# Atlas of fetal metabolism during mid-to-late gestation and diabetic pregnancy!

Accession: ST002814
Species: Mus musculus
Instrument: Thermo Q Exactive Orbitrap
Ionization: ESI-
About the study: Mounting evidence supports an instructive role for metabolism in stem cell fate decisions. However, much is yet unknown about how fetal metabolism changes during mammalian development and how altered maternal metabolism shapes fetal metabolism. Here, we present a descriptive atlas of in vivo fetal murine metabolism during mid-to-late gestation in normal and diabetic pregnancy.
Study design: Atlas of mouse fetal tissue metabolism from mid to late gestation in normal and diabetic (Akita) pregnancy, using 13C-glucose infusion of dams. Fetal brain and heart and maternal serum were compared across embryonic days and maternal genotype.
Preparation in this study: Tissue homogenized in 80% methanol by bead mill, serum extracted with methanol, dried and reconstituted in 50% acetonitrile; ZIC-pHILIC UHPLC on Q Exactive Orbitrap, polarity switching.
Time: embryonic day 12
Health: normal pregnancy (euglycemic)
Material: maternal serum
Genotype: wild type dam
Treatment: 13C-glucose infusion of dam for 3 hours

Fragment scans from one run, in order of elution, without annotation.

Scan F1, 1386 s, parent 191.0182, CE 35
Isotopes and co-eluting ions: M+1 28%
Large, 25-100%: [111.007, 87.007, 85.028]
Medium, 5-25%: [191.018, 129.018, 112.011, 88.010]
Small, 0-5%: [57.033]

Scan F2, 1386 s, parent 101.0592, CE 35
Large, 25-100%: [101.059, 60.992, 56.994]
Small, 0-5%: [61.987]

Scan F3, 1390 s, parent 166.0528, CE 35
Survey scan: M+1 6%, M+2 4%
Large, 25-100%: [166.053, 79.956]
Medium, 5-25%: [68.994]
Small, 0-5%: [122.966, 80.964]

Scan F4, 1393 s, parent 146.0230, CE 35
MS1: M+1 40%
Large, 25-100%: [104.628, 97.851, 91.240, 88.913, 86.612, 66.808, 64.778, 61.534, 59.342]

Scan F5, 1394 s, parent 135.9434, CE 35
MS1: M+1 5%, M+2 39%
Large, 25-100%: [135.943, 109.940]
Small, 0-5%: [94.979]

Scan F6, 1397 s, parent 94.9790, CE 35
Large, 25-100%: [94.979, 76.968]

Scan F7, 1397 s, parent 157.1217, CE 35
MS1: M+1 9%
Large, 25-100%: [157.122]
Medium, 5-25%: [113.059]
Small, 0-5%: [134.971, 90.075, 76.923, 53.036]

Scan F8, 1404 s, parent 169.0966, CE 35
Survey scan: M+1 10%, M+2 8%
Large, 25-100%: [169.097]
Medium, 5-25%: [125.096, 71.012]
Small, 0-5%: [142.123, 134.857, 87.026, 68.013, 67.963]

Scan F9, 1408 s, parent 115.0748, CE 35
Large, 25-100%: [115.075, 71.012]
Medium, 5-25%: [104.875, 71.049, 68.994]

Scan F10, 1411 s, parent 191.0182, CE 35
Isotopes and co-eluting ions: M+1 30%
Large, 25-100%: [111.007, 87.007, 85.028]
Medium, 5-25%: [191.017, 166.053, 129.017, 112.010]
Small, 0-5%: [57.033]

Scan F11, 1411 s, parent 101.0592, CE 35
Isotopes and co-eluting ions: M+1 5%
Large, 25-100%: [101.059, 60.992, 56.994]
Small, 0-5%: [99.041]

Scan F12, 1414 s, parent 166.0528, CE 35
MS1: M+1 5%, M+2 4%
Large, 25-100%: [166.053, 79.956]
Medium, 5-25%: [68.994]
Small, 0-5%: [80.963]

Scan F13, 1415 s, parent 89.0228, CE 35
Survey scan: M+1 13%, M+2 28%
Large, 25-100%: [89.023]
Small, 0-5%: [87.008, 73.010, 71.012]

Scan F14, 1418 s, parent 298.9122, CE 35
Large, 25-100%: [280.902, 214.913]
Medium, 5-25%: [298.913, 280.933, 232.923]

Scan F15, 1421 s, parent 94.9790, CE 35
Large, 25-100%: [94.979, 76.968]

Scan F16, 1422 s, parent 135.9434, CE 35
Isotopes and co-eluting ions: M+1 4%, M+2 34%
Large, 25-100%: [135.943, 109.940]
Medium, 5-25%: [94.979]

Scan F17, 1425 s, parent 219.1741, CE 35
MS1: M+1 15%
Large, 25-100%: [219.174]
Small, 0-5%: [133.064]

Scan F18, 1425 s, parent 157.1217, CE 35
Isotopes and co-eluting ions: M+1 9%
Large, 25-100%: [157.122]
Medium, 5-25%: [113.059]
Small, 0-5%: [134.971, 125.867, 97.123]

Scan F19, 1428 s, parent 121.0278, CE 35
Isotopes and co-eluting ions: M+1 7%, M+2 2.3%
Large, 25-100%: [121.028, 94.991]
Medium, 5-25%: [114.917, 93.033]

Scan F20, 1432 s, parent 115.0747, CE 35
Large, 25-100%: [115.075, 71.012]
Medium, 5-25%: [97.028, 87.055, 77.069, 71.048, 68.994, 59.012]
Small, 0-5%: [56.082]

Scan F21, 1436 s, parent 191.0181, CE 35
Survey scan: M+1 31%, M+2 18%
Large, 25-100%: [111.007, 87.007, 85.028]
Medium, 5-25%: [125.974, 125.957, 56.913, 55.034]

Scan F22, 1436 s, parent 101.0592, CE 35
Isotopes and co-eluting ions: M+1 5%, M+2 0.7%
Large, 25-100%: [101.059, 60.992, 56.994]
Small, 0-5%: [99.041]

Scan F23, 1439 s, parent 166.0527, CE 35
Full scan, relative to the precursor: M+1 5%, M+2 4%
Large, 25-100%: [166.053, 79.956]
Medium, 5-25%: [68.994]
Small, 0-5%: [80.964]

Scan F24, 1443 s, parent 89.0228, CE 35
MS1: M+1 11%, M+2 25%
Large, 25-100%: [89.023]
Small, 0-5%: [73.010, 59.012, 56.030]

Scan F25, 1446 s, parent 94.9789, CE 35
Large, 25-100%: [94.979, 76.968]

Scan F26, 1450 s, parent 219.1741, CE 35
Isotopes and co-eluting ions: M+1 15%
Large, 25-100%: [219.174]
Small, 0-5%: [219.258, 219.219, 219.139, 219.114, 219.076]

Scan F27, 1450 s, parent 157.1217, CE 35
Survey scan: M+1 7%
Large, 25-100%: [157.122]
Medium, 5-25%: [113.059]
Small, 0-5%: [134.971, 104.905, 76.875, 58.976]

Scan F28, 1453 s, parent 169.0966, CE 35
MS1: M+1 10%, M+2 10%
Large, 25-100%: [169.097]
Medium, 5-25%: [125.095, 71.012]
Small, 0-5%: [102.873, 66.033]

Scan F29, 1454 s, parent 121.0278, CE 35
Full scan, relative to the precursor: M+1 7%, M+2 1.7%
Large, 25-100%: [121.028]
Medium, 5-25%: [108.130, 102.100, 94.991, 93.033]

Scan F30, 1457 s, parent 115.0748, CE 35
Large, 25-100%: [115.075, 71.012]
Medium, 5-25%: [71.049, 68.994, 59.012]
